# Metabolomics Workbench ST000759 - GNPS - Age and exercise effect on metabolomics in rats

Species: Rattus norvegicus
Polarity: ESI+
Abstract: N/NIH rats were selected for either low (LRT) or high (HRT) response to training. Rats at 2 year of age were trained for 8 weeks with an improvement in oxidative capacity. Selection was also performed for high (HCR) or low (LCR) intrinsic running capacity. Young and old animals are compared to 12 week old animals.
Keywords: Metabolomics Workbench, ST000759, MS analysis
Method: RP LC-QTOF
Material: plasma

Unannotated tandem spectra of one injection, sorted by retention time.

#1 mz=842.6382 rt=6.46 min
ProductMz | intensity
:--- | :---
842.634 | 24
784.583 | 100
184.073 | 12

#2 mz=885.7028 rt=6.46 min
ProductMz | intensity
:--- | :---
885.692 | 6
786.589 | 7
785.583 | 9
784.580 | 100
184.074 | 12

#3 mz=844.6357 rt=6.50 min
ProductMz | intensity
:--- | :---
844.629 | 69
806.565 | 3
786.590 | 100
785.588 | 14
184.073 | 13

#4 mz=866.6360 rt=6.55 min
ProductMz | intensity
:--- | :---
866.635 | 28
808.585 | 100
184.074 | 12

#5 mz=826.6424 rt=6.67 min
ProductMz | intensity
:--- | :---
768.589 | 100
184.073 | 22

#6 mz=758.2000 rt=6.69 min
ProductMz | intensity
:--- | :---
184.073 | 100

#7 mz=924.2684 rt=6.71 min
ProductMz | intensity
:--- | :---
924.267 | 100
889.231 | 25
873.202 | 1
651.143 | 2
577.123 | 2
519.139 | 6
503.108 | 6
445.120 | 27
429.089 | 40
415.037 | 2
371.102 | 43
355.071 | 45
341.018 | 16
297.083 | 4
281.052 | 12
267.000 | 6
223.064 | 4
221.085 | 2
207.033 | 2

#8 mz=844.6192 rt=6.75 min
ProductMz | intensity
:--- | :---
844.619 | 100
836.604 | 3
835.602 | 2
786.599 | 59
761.586 | 10
184.073 | 20

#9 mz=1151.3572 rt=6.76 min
ProductMz | intensity
:--- | :---
1151.340 | 100
783.569 | 4
782.565 | 84
762.590 | 4
761.597 | 4
761.569 | 3
760.585 | 71
723.504 | 6
599.508 | 3
448.111 | 3
430.089 | 4
429.091 | 3
372.099 | 6
371.099 | 7
355.065 | 3
184.073 | 9

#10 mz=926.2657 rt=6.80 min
ProductMz | intensity
:--- | :---
926.272 | 100
891.224 | 17
810.597 | 6
595.146 | 1
521.144 | 2
504.093 | 2
447.122 | 5
445.113 | 4
431.087 | 10
430.094 | 4
429.089 | 8
373.108 | 4
373.094 | 5
372.116 | 3
372.098 | 5
371.100 | 10
357.062 | 10
356.072 | 7
355.070 | 16
343.015 | 3
342.020 | 3
341.029 | 2
341.012 | 3
299.081 | 2
297.086 | 3
281.052 | 4
266.995 | 3
223.064 | 2

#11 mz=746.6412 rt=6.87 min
ProductMz | intensity
:--- | :---
605.540 | 100
604.534 | 14
603.534 | 9
185.076 | 11
184.074 | 80

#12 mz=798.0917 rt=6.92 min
ProductMz | intensity
:--- | :---
798.086 | 31
787.602 | 97
786.598 | 100
750.512 | 11
749.508 | 16
626.521 | 8
625.518 | 13
502.328 | 3
185.078 | 6
184.073 | 64

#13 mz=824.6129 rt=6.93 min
ProductMz | intensity
:--- | :---
824.604 | 100
765.480 | 11
641.487 | 1
184.074 | 11
162.955 | 1

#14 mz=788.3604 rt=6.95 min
ProductMz | intensity
:--- | :---
786.087 | 4
186.078 | 12
185.077 | 32
184.074 | 100
125.000 | 4

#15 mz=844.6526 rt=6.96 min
ProductMz | intensity
:--- | :---
844.647 | 27
786.599 | 100
184.074 | 12

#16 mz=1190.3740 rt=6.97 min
ProductMz | intensity
:--- | :---
1190.369 | 100
809.580 | 5
808.581 | 91
788.606 | 4
787.599 | 8
786.599 | 68
749.506 | 8
625.513 | 5
184.073 | 6

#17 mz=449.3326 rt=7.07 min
ProductMz | intensity
:--- | :---
449.338 | 100
414.307 | 2
407.377 | 6
350.350 | 3
59.063 | 61

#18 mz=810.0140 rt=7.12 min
ProductMz | intensity
:--- | :---
807.636 | 8
807.052 | 5
785.639 | 3
750.549 | 4
750.509 | 20
626.580 | 5
626.518 | 22
625.524 | 4
604.537 | 5
534.525 | 4
184.073 | 100
125.002 | 4

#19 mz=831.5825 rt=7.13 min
ProductMz | intensity
:--- | :---
831.595 | 100
828.927 | 3
812.614 | 15
791.487 | 3
786.596 | 1
773.644 | 2
773.614 | 9
772.610 | 1
772.513 | 2
744.582 | 14
689.471 | 2
689.440 | 3
689.416 | 1
678.434 | 2
648.572 | 1
648.512 | 1
629.560 | 2
603.518 | 1
547.309 | 1
528.358 | 4
506.362 | 5
506.335 | 1
447.284 | 1
345.209 | 1
280.088 | 1
185.071 | 1
184.075 | 10

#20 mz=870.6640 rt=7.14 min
ProductMz | intensity
:--- | :---
870.666 | 22
812.615 | 100
184.074 | 11

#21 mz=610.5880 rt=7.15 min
ProductMz | intensity
:--- | :---
610.585 | 100
593.506 | 8
575.494 | 77
369.361 | 4
339.279 | 6
338.276 | 7
337.277 | 5
313.261 | 6
312.266 | 8
311.257 | 4
264.264 | 4
59.064 | 13

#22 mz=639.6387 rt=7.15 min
ProductMz | intensity
:--- | :---
639.645 | 100
622.422 | 5
622.407 | 25
622.322 | 14
622.300 | 5
622.279 | 8
552.540 | 14
534.525 | 23
282.277 | 3
264.270 | 19
88.114 | 87

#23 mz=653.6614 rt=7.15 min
ProductMz | intensity
:--- | :---
554.554 | 4
554.537 | 9
552.529 | 41
536.534 | 38
535.529 | 34
534.528 | 100
518.531 | 8
284.263 | 27
282.288 | 14
265.275 | 23
264.281 | 12
264.274 | 36
102.129 | 49

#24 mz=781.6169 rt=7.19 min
ProductMz | intensity
:--- | :---
781.615 | 100
722.543 | 24
640.569 | 2
598.553 | 14
184.073 | 1

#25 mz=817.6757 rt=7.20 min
ProductMz | intensity
:--- | :---
817.676 | 100
799.674 | 2
759.635 | 35
759.572 | 7
758.517 | 8
634.518 | 1
465.344 | 3
184.073 | 27

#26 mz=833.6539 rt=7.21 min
ProductMz | intensity
:--- | :---
833.645 | 100
775.613 | 2
774.579 | 20
773.484 | 1
746.601 | 5
650.582 | 12
650.526 | 1
579.539 | 1
184.074 | 2

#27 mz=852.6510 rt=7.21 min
ProductMz | intensity
:--- | :---
852.645 | 100
794.605 | 94
793.496 | 4
792.520 | 6
792.497 | 4
765.612 | 7
753.562 | 10
184.073 | 21

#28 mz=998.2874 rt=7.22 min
ProductMz | intensity
:--- | :---
998.285 | 100
963.250 | 19
947.223 | 1
741.194 | 1
725.163 | 1
593.154 | 1
519.139 | 4
503.107 | 13
445.120 | 20
429.089 | 23
415.038 | 2
371.102 | 30
355.071 | 28
341.018 | 10
297.083 | 2
281.052 | 9
266.999 | 4
223.063 | 2
221.085 | 2
207.033 | 1

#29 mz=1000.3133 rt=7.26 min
ProductMz | intensity
:--- | :---
965.249 | 100
949.221 | 14
788.618 | 8
505.112 | 25
504.096 | 10
503.108 | 23
447.121 | 36
446.117 | 36
445.119 | 48
431.089 | 26
430.090 | 38
429.086 | 50
373.101 | 40
372.103 | 35
371.103 | 91
357.070 | 30
356.070 | 29
355.073 | 80
343.016 | 21
342.022 | 10
341.022 | 27
283.050 | 10
282.051 | 11
281.049 | 32
267.000 | 14
223.062 | 13
221.085 | 7
207.040 | 9

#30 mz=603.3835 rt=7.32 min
ProductMz | intensity
:--- | :---
585.568 | 30
335.165 | 23
279.122 | 31
89.119 | 17
88.112 | 100
59.063 | 14

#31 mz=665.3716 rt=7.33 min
ProductMz | intensity
:--- | :---
665.376 | 44
623.325 | 100
605.316 | 53
567.265 | 55
549.247 | 8
511.201 | 9
493.197 | 3
485.283 | 6
417.163 | 4
361.094 | 5
353.186 | 4
335.183 | 9
315.148 | 4
305.030 | 4
297.127 | 5
279.118 | 8
271.205 | 9
259.072 | 5
241.061 | 3
215.143 | 11
159.082 | 7

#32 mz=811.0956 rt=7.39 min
ProductMz | intensity
:--- | :---
793.654 | 4
788.614 | 14
752.526 | 8
751.522 | 58
628.538 | 5
627.530 | 47
605.551 | 16
184.074 | 100
146.983 | 7

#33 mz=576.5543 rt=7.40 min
ProductMz | intensity
:--- | :---
576.551 | 100
559.379 | 3
447.263 | 1
377.325 | 6
363.309 | 1
277.219 | 2
236.240 | 1
195.124 | 23
177.111 | 4
165.097 | 1
151.095 | 2
133.086 | 5
89.060 | 2

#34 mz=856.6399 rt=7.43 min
ProductMz | intensity
:--- | :---
856.641 | 100
798.633 | 14
797.619 | 1
797.506 | 2
796.640 | 1
673.513 | 2
184.073 | 11

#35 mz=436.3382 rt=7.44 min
ProductMz | intensity
:--- | :---
436.343 | 100
419.332 | 3
419.313 | 5
406.302 | 44
397.295 | 4
391.324 | 8
391.285 | 54
279.160 | 6
275.159 | 4
261.143 | 6
167.031 | 8
162.947 | 19
149.027 | 55
88.112 | 3
71.089 | 4

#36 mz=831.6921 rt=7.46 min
ProductMz | intensity
:--- | :---
831.690 | 100
773.646 | 17
184.074 | 24

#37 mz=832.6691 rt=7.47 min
ProductMz | intensity
:--- | :---
814.688 | 3
774.652 | 76
773.651 | 6
773.507 | 27
649.511 | 19
185.078 | 12
184.074 | 100

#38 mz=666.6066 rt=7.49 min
ProductMz | intensity
:--- | :---
666.603 | 100
649.493 | 1
649.403 | 2
648.623 | 2
631.528 | 3
631.517 | 1
621.302 | 1
610.393 | 1
606.453 | 3
606.429 | 1
606.335 | 1
554.314 | 1
484.380 | 1
484.366 | 2
369.348 | 5
302.161 | 2
301.159 | 4
219.174 | 1
100.113 | 29
83.087 | 2

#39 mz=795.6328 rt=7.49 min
ProductMz | intensity
:--- | :---
795.631 | 100
736.559 | 24
612.567 | 13
184.073 | 1

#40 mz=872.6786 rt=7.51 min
ProductMz | intensity
:--- | :---
814.628 | 100
184.074 | 13

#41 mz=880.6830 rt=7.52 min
ProductMz | intensity
:--- | :---
880.672 | 30
822.632 | 100
795.634 | 18
736.552 | 6
490.385 | 5
184.073 | 10

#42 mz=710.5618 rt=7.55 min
ProductMz | intensity
:--- | :---
693.543 | 51
693.502 | 13
675.537 | 57
669.227 | 36
665.459 | 100
664.449 | 15
653.200 | 10
609.407 | 71
608.381 | 15
577.519 | 10
553.327 | 44
552.328 | 10
549.498 | 23
549.476 | 19
521.456 | 9
497.274 | 31
496.263 | 9
437.314 | 15
413.317 | 11
413.266 | 11
411.294 | 8
389.304 | 32
387.292 | 18
369.346 | 27
361.273 | 12
339.276 | 9
287.243 | 12
203.185 | 9

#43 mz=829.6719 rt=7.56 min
ProductMz | intensity
:--- | :---
829.675 | 100
827.011 | 1
822.652 | 2
821.645 | 3
811.681 | 1
771.611 | 2
770.594 | 1
770.510 | 2
770.478 | 1
762.583 | 1
667.641 | 7
666.638 | 1
649.629 | 2
646.482 | 1
639.586 | 1
185.077 | 1
184.074 | 17

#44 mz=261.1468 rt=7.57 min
ProductMz | intensity
:--- | :---
201.095 | 75
201.079 | 87
200.966 | 100
160.041 | 11
158.997 | 100
141.037 | 20
98.983 | 70

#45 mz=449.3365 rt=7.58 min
ProductMz | intensity
:--- | :---
449.334 | 100
419.311 | 69
410.306 | 12
404.310 | 5
262.254 | 5
222.022 | 3
162.946 | 8
59.063 | 57

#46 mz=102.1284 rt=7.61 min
ProductMz | intensity
:--- | :---
102.129 | 100
60.084 | 34
60.048 | 53
58.068 | 3

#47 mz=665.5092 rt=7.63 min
ProductMz | intensity
:--- | :---
665.506 | 100
663.377 | 1
609.398 | 17
608.399 | 4
553.336 | 12
552.332 | 4
497.272 | 11
496.268 | 8
495.267 | 1
441.204 | 3
440.205 | 3
439.199 | 1
385.141 | 1
384.140 | 1
328.081 | 1

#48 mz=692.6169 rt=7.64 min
ProductMz | intensity
:--- | :---
692.616 | 100
632.455 | 5
595.248 | 2
569.357 | 2
376.217 | 1
320.203 | 2
100.114 | 30
83.089 | 3

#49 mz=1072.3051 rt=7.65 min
ProductMz | intensity
:--- | :---
1072.304 | 100
1037.269 | 20
1021.235 | 2
815.219 | 1
799.178 | 1
577.127 | 3
519.139 | 4
503.107 | 9
445.120 | 19
429.089 | 19
415.035 | 2
371.102 | 26
355.070 | 27
341.018 | 8
297.082 | 2
281.051 | 8
266.999 | 3
223.064 | 2
221.084 | 2
207.033 | 1

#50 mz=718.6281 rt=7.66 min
ProductMz | intensity
:--- | :---
718.633 | 100
701.519 | 6
658.491 | 1
658.479 | 5
611.265 | 1
577.513 | 2
369.358 | 1
339.280 | 2
322.215 | 1
321.227 | 2
320.191 | 6
319.192 | 1
287.248 | 1
184.101 | 2
184.075 | 21
100.113 | 21
83.087 | 2

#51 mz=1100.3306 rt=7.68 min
ProductMz | intensity
:--- | :---
1100.346 | 100
835.681 | 4
810.696 | 8
810.626 | 2
